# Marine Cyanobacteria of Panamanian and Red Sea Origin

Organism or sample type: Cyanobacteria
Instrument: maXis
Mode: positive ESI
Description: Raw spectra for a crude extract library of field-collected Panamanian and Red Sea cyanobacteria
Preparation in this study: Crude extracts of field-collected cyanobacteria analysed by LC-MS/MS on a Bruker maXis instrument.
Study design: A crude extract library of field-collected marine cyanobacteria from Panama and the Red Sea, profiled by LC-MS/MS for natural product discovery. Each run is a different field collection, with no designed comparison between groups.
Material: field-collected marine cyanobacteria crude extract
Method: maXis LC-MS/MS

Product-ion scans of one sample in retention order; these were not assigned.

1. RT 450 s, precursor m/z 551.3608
111.0425   6
127.0420   3
156.0742   3
186.0833   2
215.0937   2
218.1245   3
243.1228   6
251.1145   2
253.1474   3
303.1398   3
318.1554   3
320.2258   2
341.9670   3
398.0515   3
425.2141   6
465.2398   3
466.2492   2
496.3110   2
532.2638   4
548.3799   3
551.3541   100

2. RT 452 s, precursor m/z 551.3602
142.0622   6
165.0929   4
186.0807   6
199.0932   5
244.1357   4
252.1069   4
253.1394   3
368.0922   4
465.2386   10
466.2485   7
494.2908   4
543.6841   4
548.4019   3
549.2585   4
551.3544   100

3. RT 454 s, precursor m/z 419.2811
155.0699   4
199.0941   6
204.9901   6
293.1300   5
319.2231   16
320.2298   4
321.2394   9
371.2129   5
403.1958   10
416.2370   4
417.2705   7
419.2762   100

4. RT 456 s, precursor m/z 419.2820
129.0663   4
142.0576   3
147.1207   4
171.0617   6
293.1299   3
319.2261   8
320.2261   3
333.1570   4
333.1933   4
371.2123   3
375.1929   5
403.2012   3
416.2529   5
417.2121   3
419.2776   100

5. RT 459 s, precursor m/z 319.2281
93.0738   7
119.0860   13
123.0805   5
131.0860   5
187.1429   8
205.1627   5
239.1306   6
299.1338   7
303.2332   10
305.1454   6
317.2058   5
317.2431   5
319.2243   100

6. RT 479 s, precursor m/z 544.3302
116.9944   2
147.0790   4
173.0756   3
247.2020   3
248.0888   7
290.0982   7
292.1172   4
293.0901   2
293.1736   3
295.1810   2
297.3615   2
332.6708   2
334.1266   62
335.1285   17
336.1411   15
337.1359   3
363.2442   3
407.2719   3
425.2969   4
426.2900   4
530.3760   2
544.3253   100

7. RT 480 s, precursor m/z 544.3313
149.0913   1
173.0809   2
196.1271   2
197.0796   3
199.0962   2
215.0896   5
216.0893   1
217.1044   1
290.0999   2
293.1759   2
315.1532   2
334.1263   52
335.1302   14
336.1428   10
337.1455   2
392.2633   2
393.1698   2
425.2893   2
432.1308   2
529.3898   2
541.2959   2
544.3235   100

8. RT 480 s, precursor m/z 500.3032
135.1173   4
195.1018   4
221.1572   5
282.9214   5
290.0988   27
291.1111   6
291.2206   5
292.1113   5
292.2465   7
331.8009   6
343.2124   4
359.2068   4
360.1760   5
374.2423   3
440.2039   4
485.3487   5
486.3560   7
498.2297   10
500.2960   100

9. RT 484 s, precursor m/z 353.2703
95.0817   6
105.0662   5
121.0624   4
135.0492   6
165.0924   11
227.1250   11
247.2018   5
293.1731   4
295.2755   6
312.2562   7
333.2406   6
351.1785   9
351.2489   8
353.2662   100

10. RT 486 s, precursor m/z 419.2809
133.0870   7
254.2077   7
256.1360   7
321.2406   4
375.2228   6
417.2693   10
419.2751   100

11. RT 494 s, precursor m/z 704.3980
121.0973   5
140.1085   8
236.1253   6
315.1676   5
322.2884   6
324.1798   7
332.1862   6
341.2697   7
342.2612   8
358.2178   4
388.3149   6
396.1906   31
397.1972   8
398.1893   16
399.1904   5
413.2684   4
520.2466   6
702.3292   6
702.3889   6
704.3893   100

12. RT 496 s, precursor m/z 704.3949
105.0705   7
109.1021   6
140.1088   7
236.1253   10
310.1487   4
311.2571   5
315.1603   8
318.0715   7
331.1947   12
332.2074   6
333.1938   7
376.2462   5
378.1879   5
389.2730   5
396.1910   46
397.1897   17
398.1912   25
399.1971   7
536.2631   7
593.3033   5
702.3994   5
704.3926   100
